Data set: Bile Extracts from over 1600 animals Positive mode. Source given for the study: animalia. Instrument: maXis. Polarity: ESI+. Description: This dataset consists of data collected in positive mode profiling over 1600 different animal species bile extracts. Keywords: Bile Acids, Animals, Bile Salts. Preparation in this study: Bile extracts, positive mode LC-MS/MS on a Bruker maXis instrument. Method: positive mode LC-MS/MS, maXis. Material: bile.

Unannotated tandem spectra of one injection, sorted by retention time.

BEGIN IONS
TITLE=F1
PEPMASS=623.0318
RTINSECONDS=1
245.9382 4
269.9352 4
287.9489 5
289.9381 7
290.9286 4
291.9386 4
311.9455 4
329.9540 4
331.9535 11
351.9576 9
352.9427 4
393.9716 21
395.9667 5
413.9802 16
415.9725 16
416.9556 3
455.9873 19
457.9869 6
475.9926 19
477.9883 37
478.9904 5
540.0058 100
541.0076 10
558.0185 29
623.0330 100
END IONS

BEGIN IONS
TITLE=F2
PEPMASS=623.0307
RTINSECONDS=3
125.9927 4
269.9365 4
274.9315 4
287.9501 4
289.9441 8
290.9271 4
291.9374 4
311.9496 4
331.9538 12
351.9599 9
352.9384 4
353.9562 4
373.9662 4
393.9696 25
395.9643 6
411.9885 4
413.9768 14
415.9749 15
455.9864 19
457.9810 5
475.9951 23
477.9917 41
478.9790 4
540.0054 91
541.0100 15
558.0176 36
623.0319 100
END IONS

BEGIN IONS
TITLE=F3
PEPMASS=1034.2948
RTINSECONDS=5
301.1389 7
413.2032 14
413.2624 100
414.1230 3
414.2097 3
414.2672 35
415.2186 4
415.2735 3
454.2900 3
621.9889 3
643.9866 4
711.4820 3
761.0137 3
END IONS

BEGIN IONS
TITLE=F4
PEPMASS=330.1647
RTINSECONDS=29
103.0480 2
116.0700 55
117.0731 4
120.0412 3
120.0805 100
121.0806 5
125.0740 5
127.0854 2
131.0441 4
142.0836 6
153.1027 3
154.0874 3
155.0715 2
166.0862 23
167.0832 3
169.0955 11
171.0754 28
172.0777 3
185.0903 6
187.1059 18
188.1036 4
196.0612 61
197.0647 5
199.1066 5
200.0694 3
213.0870 15
214.0721 3
215.1033 5
231.0974 26
232.1017 5
249.0650 3
END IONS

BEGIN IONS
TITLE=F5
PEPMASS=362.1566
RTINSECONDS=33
102.0509 8
110.0630 13
110.0949 13
116.0726 11
118.0811 8
120.0803 100
121.0661 9
126.1048 9
131.0420 10
134.0474 17
136.0634 14
138.0930 8
143.1159 8
154.0880 9
156.1017 17
166.0877 52
171.0771 10
174.0668 10
181.0625 14
181.0954 45
182.0838 11
185.0541 18
186.0921 9
197.1276 9
198.0763 8
199.0772 13
199.1070 26
201.0878 12
201.1202 64
215.1362 26
217.0803 8
229.0900 9
243.1445 8
249.0865 9
270.0639 9
271.0803 12
END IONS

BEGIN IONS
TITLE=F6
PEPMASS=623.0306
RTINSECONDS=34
269.9389 5
287.9500 6
289.9424 8
291.9366 5
311.9491 4
329.9578 4
331.9521 14
351.9607 10
353.9550 5
371.9695 4
373.9649 4
393.9722 24
395.9666 4
411.9862 4
413.9721 12
415.9718 12
455.9885 21
457.9837 7
475.9919 20
477.9880 43
478.9845 6
540.0042 96
541.0076 11
558.0181 30
559.0217 4
623.0323 100
END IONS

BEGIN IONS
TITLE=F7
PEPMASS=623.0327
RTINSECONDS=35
247.9303 3
267.9418 3
269.9359 4
274.9333 4
287.9496 6
289.9443 8
290.9276 6
291.9394 7
292.9214 4
311.9475 4
329.9630 5
331.9516 15
333.9491 5
351.9588 13
352.9416 4
353.9554 7
371.9695 3
373.9644 3
391.9731 6
393.9699 24
395.9676 4
413.9748 15
414.9678 4
415.9714 15
455.9893 22
457.9869 7
475.9938 22
477.9878 38
478.9832 4
494.0067 3
540.0059 100
541.0064 14
557.9288 3
558.0156 36
559.0208 4
623.0336 93
END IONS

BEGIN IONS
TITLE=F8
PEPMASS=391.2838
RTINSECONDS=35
102.0533 2
114.0653 3
116.0705 7
118.0461 2
120.0811 17
127.0399 3
145.0704 2
148.9767 2
149.0236 100
150.0264 14
150.0569 2
152.0501 3
166.0503 3
166.0891 5
167.0280 6
173.0532 2
173.0979 2
178.0817 2
181.0372 2
181.0965 4
196.0749 3
197.0801 2
201.1236 2
211.0988 2
215.1391 6
224.0904 2
227.0727 2
227.0962 5
241.0782 3
259.0856 3
260.1047 3
END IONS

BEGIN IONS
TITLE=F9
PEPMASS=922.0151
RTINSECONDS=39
133.0958 4
186.9518 4
258.0941 7
264.0956 6
269.1239 4
298.0845 4
400.1013 6
415.2484 4
513.1065 4
538.1076 4
622.0286 11
657.2186 4
661.1109 4
677.9850 4
869.3884 4
922.0139 100
END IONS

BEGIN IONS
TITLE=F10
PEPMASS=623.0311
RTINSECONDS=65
204.9746 4
247.9319 3
269.9332 5
287.9481 4
289.9445 8
290.9283 4
291.9352 4
309.9578 4
311.9463 4
331.9540 13
333.9488 4
351.9583 10
352.9412 5
353.9564 6
373.9651 4
391.9714 5
393.9693 21
411.9841 4
413.9768 13
415.9719 16
416.9534 4
455.9859 22
457.9863 8
475.9940 26
476.9956 4
477.9887 38
478.9905 5
540.0071 100
541.0034 15
558.0187 33
623.0314 92
END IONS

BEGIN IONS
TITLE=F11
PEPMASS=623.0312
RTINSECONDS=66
245.9373 5
269.9377 5
287.9466 6
289.9427 8
290.9228 5
291.9336 5
292.9244 4
309.9527 3
329.9574 5
331.9538 14
333.9490 5
351.9603 8
353.9521 4
373.9675 5
391.9743 3
393.9688 24
395.9655 6
411.9765 4
413.9755 17
415.9693 13
455.9880 22
457.9825 6
475.9953 23
477.0014 4
477.9888 40
478.9774 4
540.0060 100
541.0122 12
558.0162 31
558.9938 4
559.0205 3
623.0319 87
END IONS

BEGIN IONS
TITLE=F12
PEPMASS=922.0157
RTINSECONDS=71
240.0779 3
288.0526 3
512.1102 3
592.0987 3
789.9356 3
922.0198 100
END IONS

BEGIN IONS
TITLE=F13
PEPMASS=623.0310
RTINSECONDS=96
245.9370 4
269.9377 5
287.9422 5
289.9430 7
290.9272 4
291.9381 6
329.9577 5
331.9536 15
333.9493 4
349.9703 4
351.9597 10
352.9433 3
353.9522 5
373.9650 6
391.9759 4
393.9704 29
395.9672 6
413.9774 15
414.9650 3
415.9718 17
416.9643 3
455.9903 24
457.9857 9
475.9943 27
476.9948 4
477.9895 44
478.9880 6
540.0048 100
541.0085 14
558.0157 35
559.0231 6
602.0187 4
623.0315 98
END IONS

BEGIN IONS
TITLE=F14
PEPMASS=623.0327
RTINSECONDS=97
125.9914 4
269.9383 5
287.9464 4
289.9417 8
290.9296 6
291.9423 4
329.9600 5
331.9533 12
333.9479 4
351.9569 14
352.9453 5
353.9565 5
373.9622 4
393.9685 25
395.9610 4
413.9759 15
415.9744 16
455.9883 22
457.9809 5
475.9937 23
477.9885 37
478.9882 4
540.0055 100
541.0078 13
558.0177 38
559.0257 3
623.0328 96
END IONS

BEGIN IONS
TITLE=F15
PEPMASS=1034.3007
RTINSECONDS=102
171.0054 5
301.1418 11
380.1594 6
413.2645 100
414.2579 19
415.2639 10
643.9833 5
663.5137 5
923.0403 4
END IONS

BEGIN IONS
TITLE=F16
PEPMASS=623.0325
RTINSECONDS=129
204.9764 5
245.9317 4
269.9370 4
287.9464 4
289.9398 6
290.9257 5
291.9385 4
309.9509 5
329.9574 5
331.9518 12
351.9591 8
352.9473 5
353.9562 6
391.9712 4
393.9716 27
395.9584 4
413.9766 19
415.9725 15
416.9609 4
455.9870 25
457.9828 5
475.9939 24
477.9884 47
478.9843 5
540.0059 100
541.0061 13
558.0159 39
559.0177 5
623.0326 100
END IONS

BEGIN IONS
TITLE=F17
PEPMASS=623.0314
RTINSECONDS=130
269.9443 4
287.9438 4
289.9418 7
290.9218 3
291.9371 3
292.9221 5
329.9593 6
331.9567 13
333.9522 5
351.9571 10
352.9416 3
353.9572 6
371.9622 3
373.9644 6
391.9757 3
393.9697 25
395.9726 5
411.9782 4
413.9768 14
415.9712 13
416.9606 4
455.9874 19
457.9854 7
475.9931 25
477.9888 37
478.9937 6
494.0052 3
540.0059 100
541.0097 13
558.0188 33
559.0221 5
623.0300 92
END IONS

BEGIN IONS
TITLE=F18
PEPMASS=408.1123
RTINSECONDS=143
106.0358 2
118.0626 2
120.0846 3
134.0331 2
136.0501 2
158.0510 2
162.0669 2
164.0427 13
164.0695 2
179.9906 2
180.0402 20
181.0963 3
187.0536 6
188.0671 2
195.0995 3
205.0706 7
206.0787 2
207.0530 3
207.9834 3
208.0369 33
209.0369 4
210.1110 2
215.0555 3
232.1408 2
232.9990 3
233.0649 100
234.0654 8
235.0796 3
236.0756 3
261.0596 3
298.1403 3
339.2246 3
357.2317 3
END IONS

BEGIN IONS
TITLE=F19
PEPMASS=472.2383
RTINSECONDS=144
124.0666 4
127.0852 6
136.0505 3
141.1026 4
145.0640 3
147.0826 3
155.0794 29
156.0844 9
157.0996 4
183.1143 6
185.0974 5
197.0730 4
200.1039 3
201.0750 8
201.1211 41
202.1143 5
203.0835 3
205.0649 3
207.1176 3
209.0862 3
213.1333 3
216.1341 6
226.1192 8
229.1169 7
241.1328 4
244.1285 100
245.0873 5
245.1303 18
250.1544 4
259.1033 3
266.0621 3
266.1248 3
330.1641 3
355.0793 3
376.1985 4
413.2574 4
END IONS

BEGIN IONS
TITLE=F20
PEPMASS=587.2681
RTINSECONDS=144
114.0580 5
116.0708 6
127.0847 6
141.1072 3
142.1073 3
155.0822 11
178.0401 3
184.0527 3
184.1014 4
185.0540 5
186.0003 3
194.0961 5
201.1288 5
203.0664 13
211.0949 3
226.1191 3
231.0630 13
243.1366 3
244.1292 100
245.1290 10
259.1330 3
270.0878 3
298.1251 3
300.0410 3
310.0365 3
327.1263 3
341.0143 3
344.1482 3
348.1358 4
357.2211 4
365.1211 3
379.1477 5
397.1659 4
411.0706 3
481.1692 5
557.9973 3
END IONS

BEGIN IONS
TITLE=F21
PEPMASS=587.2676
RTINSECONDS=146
116.0739 10
124.0899 5
127.0872 7
128.0610 4
148.0690 7
155.0763 14
169.0664 4
185.0535 10
201.1268 16
203.0603 7
204.0726 4
211.0998 4
226.1137 7
227.0940 7
229.1234 5
231.0616 23
232.0603 4
244.1281 100
245.1150 14
246.0762 4
253.0865 5
272.1195 4
282.1873 5
320.1999 4
326.1393 6
328.1026 4
338.0726 4
343.1379 5
343.1984 4
355.0245 5
357.2132 5
361.1399 4
370.0992 5
372.1748 4
399.0488 4
558.0218 5
END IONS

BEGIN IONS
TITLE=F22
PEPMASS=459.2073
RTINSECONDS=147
113.0747 5
116.0350 5
116.0701 94
117.0732 5
130.0485 5
143.0462 10
151.0501 6
158.0472 23
159.0779 9
167.0527 8
183.1124 5
184.0430 4
185.0554 100
186.0405 4
186.0629 8
187.0772 5
201.1104 7
203.0644 92
204.0702 6
213.0568 5
213.0877 5
214.0381 6
227.0889 5
229.1512 13
231.0595 89
232.0603 5
257.0960 5
271.1319 4
279.1383 5
280.1340 7
298.0967 4
298.1393 8
300.0943 5
308.1222 4
315.0805 4
316.1434 5
END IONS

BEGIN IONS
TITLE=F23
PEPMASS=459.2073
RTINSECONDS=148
116.0696 73
117.0779 8
130.0509 7
138.0889 4
142.0460 4
143.0483 9
158.0180 3
158.0460 8
159.0787 15
167.0478 4
183.1049 4
184.0997 3
185.0556 100
186.0605 12
187.0888 3
189.0543 8
195.0428 5
197.1232 4
201.1249 12
203.0655 91
204.0607 7
213.0493 4
214.0394 3
229.1002 3
229.1222 4
229.1548 20
231.0615 94
232.0629 8
233.0644 4
244.1062 5
263.0937 4
280.1330 4
298.1369 8
299.1339 3
339.1769 4
344.1338 3
END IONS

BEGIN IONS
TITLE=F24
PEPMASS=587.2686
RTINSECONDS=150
127.0835 3
155.0816 11
185.0557 5
203.0648 6
211.1487 3
227.1041 2
229.1124 2
231.0588 12
244.1291 100
245.1302 13
298.1448 2
316.1426 3
328.1043 2
344.1461 2
357.2067 3
441.1932 3
END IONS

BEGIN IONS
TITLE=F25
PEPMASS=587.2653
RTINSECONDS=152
127.0840 2
155.0794 17
185.0532 4
201.1183 2
203.0650 8
226.1212 2
231.0608 16
244.1285 100
245.1333 14
247.1273 2
298.1396 3
328.1110 2
344.1447 3
357.2152 3
END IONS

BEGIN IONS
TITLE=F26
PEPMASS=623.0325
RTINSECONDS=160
204.9758 3
287.9469 5
289.9418 6
290.9256 3
291.9414 4
309.9498 4
331.9518 13
333.9602 3
351.9599 9
352.9422 5
353.9572 6
373.9647 4
393.9699 24
413.9754 17
415.9754 16
455.9908 19
457.9773 6
475.9899 21
477.9889 41
478.9884 3
540.0038 94
541.0073 13
558.0156 30
559.0222 4
602.0269 4
623.0334 100
END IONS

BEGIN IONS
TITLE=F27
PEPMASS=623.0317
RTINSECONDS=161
125.9905 4
168.0011 3
204.9704 4
245.9389 3
269.9358 4
274.9284 4
287.9490 5
289.9500 7
290.9325 4
309.9540 4
329.9549 4
331.9546 16
333.9501 3
349.9618 4
351.9584 7
352.9428 3
353.9503 4
354.9427 3
373.9609 5
393.9701 24
395.9642 5
413.9797 16
414.9713 4
415.9691 15
416.9549 3
455.9867 21
457.9843 6
475.9962 23
476.9944 3
477.9900 40
478.9700 5
540.0052 100
541.0059 14
558.0153 31
559.0121 4
623.0298 90
END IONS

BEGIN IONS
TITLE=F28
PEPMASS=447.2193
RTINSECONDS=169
110.0684 7
116.0688 40
120.0804 13
129.1022 5
143.1147 5
144.0939 6
156.0760 8
170.0666 5
170.0843 5
195.0804 7
198.1123 5
201.1124 5
201.1325 6
207.1043 10
209.0986 8
210.0766 7
213.1230 100
214.0941 5
214.1245 25
217.1381 7
220.0452 7
231.0973 7
232.0846 6
236.0622 5
243.0956 6
244.1312 5
262.1855 5
270.1656 6
284.1190 5
285.1147 5
291.1116 5
292.1679 6
299.1266 5
306.1433 8
313.1287 6
332.1476 6
END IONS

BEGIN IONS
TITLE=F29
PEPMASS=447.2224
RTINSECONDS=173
105.0406 4
110.0652 8
114.0580 9
116.0688 20
120.0783 14
124.0742 5
127.0515 5
128.0686 6
136.0600 6
136.0767 11
146.0677 5
151.0848 4
156.0735 11
164.0704 4
171.0849 4
175.0747 4
188.1056 5
191.0339 4
192.1195 4
195.0962 7
201.1278 5
207.1117 24
212.1076 4
213.1234 100
214.1203 13
215.1149 4
217.1436 5
231.1015 4
239.0829 4
263.1326 5
275.1118 5
281.1299 4
313.1184 6
349.1152 4
363.1051 4
400.6943 4
END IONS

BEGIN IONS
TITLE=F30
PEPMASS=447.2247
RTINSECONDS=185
102.0517 4
110.0735 5
116.0712 13
120.0791 12
144.0800 3
156.0784 3
162.0923 5
163.0820 2
187.1176 3
192.1085 3
197.0858 2
201.0441 2
207.1109 33
208.1182 5
213.1226 100
214.1251 12
215.1367 3
235.1108 3
248.1725 2
278.1152 2
314.1505 3
314.1994 2
END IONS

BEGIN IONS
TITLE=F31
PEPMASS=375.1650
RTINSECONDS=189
110.0727 4
116.0670 5
120.0825 8
152.0966 4
161.0712 12
183.1427 3
188.0854 10
189.0723 3
192.1341 5
197.0997 4
200.0776 13
201.1054 3
208.0358 3
210.1086 3
211.1248 3
216.0900 7
217.0777 3
228.1396 3
229.1261 3
233.1646 3
256.1422 100
257.1425 10
263.1397 10
264.1447 4
273.1235 4
283.1108 3
283.1487 10
302.1028 3
302.1495 16
303.1174 3
303.1547 3
304.1217 4
312.1330 3
313.1642 3
319.0973 3
329.1555 6
END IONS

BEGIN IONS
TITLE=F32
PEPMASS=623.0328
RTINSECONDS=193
267.9430 4
287.9471 5
289.9435 8
290.9309 4
291.9333 5
292.9233 5
311.9432 4
329.9572 3
331.9528 12
333.9299 3
349.9652 4
351.9600 7
352.9479 4
353.9555 7
373.9663 4
391.9774 4
393.9693 20
413.9769 19
415.9672 13
416.9458 3
455.9883 21
457.9832 6
475.9364 5
475.9955 24
477.9874 42
478.9897 6
494.0072 3
540.0071 100
541.0087 11
558.0182 30
559.0079 4
602.0256 4
623.0314 90
END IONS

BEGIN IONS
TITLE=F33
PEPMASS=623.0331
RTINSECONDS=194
125.9924 5
204.9748 4
269.9369 4
274.9366 4
287.9456 5
289.9417 7
290.9254 3
291.9384 5
309.9518 4
311.9457 5
329.9585 4
331.9544 16
333.9530 4
349.9603 4
351.9613 13
353.9596 7
373.9670 6
391.9797 5
393.9684 26
395.9648 5
413.9772 12
415.9719 13
416.9509 4
455.9847 19
457.9827 8
475.9924 24
477.9868 47
478.9844 6
540.0054 100
541.0070 13
558.0178 34
559.0224 4
623.0311 90
END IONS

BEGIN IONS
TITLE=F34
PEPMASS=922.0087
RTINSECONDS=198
116.0660 3
145.0583 3
213.1160 5
241.0807 3
276.1731 3
300.1476 3
342.2000 3
351.1060 3
421.1771 3
439.1057 3
458.0781 3
459.1754 3
475.0196 3
478.0458 3
516.1456 3
524.2169 5
533.2584 3
593.2515 4
674.2527 3
694.1886 3
727.1886 3
750.2339 3
766.2471 3
769.9897 4
790.9675 3
881.6255 3
922.0131 100
END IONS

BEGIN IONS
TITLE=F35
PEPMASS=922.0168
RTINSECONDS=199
105.0271 4
116.0676 3
166.0880 5
199.1107 4
213.1214 9
227.1333 4
263.1179 5
280.1057 4
301.1377 4
355.1060 4
365.1668 4
398.1841 3
427.2393 4
446.1618 3
488.1136 3
517.2859 3
526.2509 4
532.2728 3
541.1858 3
552.2532 3
563.1288 4
574.2172 4
625.7342 3
640.7384 3
718.1740 3
727.1257 3
790.0042 5
860.2689 3
919.4153 5
922.0193 100
END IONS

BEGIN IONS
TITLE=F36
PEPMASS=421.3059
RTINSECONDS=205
102.0557 4
110.0705 8
116.0641 4
120.0770 9
129.0982 6
130.0860 13
131.0932 5
132.0940 4
135.0859 4
153.0993 5
156.0773 8
157.0889 5
176.0817 4
185.0917 6
201.1252 5
213.0931 6
217.0809 4
219.1341 4
231.1378 4
233.0738 6
239.1341 5
248.0963 4
254.1065 4
261.0776 4
264.1578 4
274.2143 9
278.1317 5
292.1397 6
292.2255 100
293.2289 16
308.2041 4
343.0602 4
349.0817 4
376.1392 4
376.2892 13
419.1778 4
END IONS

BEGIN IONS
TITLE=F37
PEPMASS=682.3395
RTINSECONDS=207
127.0816 3
155.0808 12
211.1087 8
213.1245 3
244.1286 100
245.1320 13
326.1340 16
327.1399 4
357.1995 2
411.2214 5
439.2216 3
622.0334 4
END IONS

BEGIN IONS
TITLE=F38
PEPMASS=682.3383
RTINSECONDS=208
129.1020 2
147.0794 3
155.0809 11
211.1041 6
212.1113 3
213.1216 5
226.1142 3
244.0722 4
244.1280 100
245.1335 14
326.1310 10
327.1303 3
357.2082 2
411.2119 6
439.2209 5
622.0261 6
END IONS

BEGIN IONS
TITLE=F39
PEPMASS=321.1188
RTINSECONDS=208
109.0832 7
110.0703 5
120.0833 9
134.0334 13
136.0500 13
145.0553 5
148.0829 5
156.0683 7
162.0261 13
164.0304 5
164.0490 24
167.0912 5
179.9904 10
180.0401 100
181.0446 11
185.0650 6
187.0581 9
189.0345 6
190.0261 5
194.1204 9
207.0527 16
208.0364 52
209.0437 6
211.1055 9
213.1261 6
216.1679 5
229.1059 9
257.1024 29
258.1174 7
259.1327 8
273.1584 6
275.1089 66
276.1033 7
276.1739 5
288.2033 7
304.1899 7
END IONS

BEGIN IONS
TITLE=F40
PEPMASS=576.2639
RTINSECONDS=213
110.0682 5
112.0779 6
116.0633 8
120.0768 6
129.0997 11
147.1142 5
148.0645 7
149.0048 8
149.0356 6
156.0834 9
158.0604 6
172.0964 6
212.1077 8
213.0899 5
213.1255 18
245.1351 6
251.1329 26
264.1682 6
276.1395 6
313.1886 9
314.1342 5
321.1501 5
335.2239 7
340.1221 8
347.1342 9
348.1146 24
349.1129 12
366.1186 26
367.1291 6
381.1580 7
427.2723 6
479.1833 8
479.2120 12
558.1859 6
574.2285 11
576.2598 100
END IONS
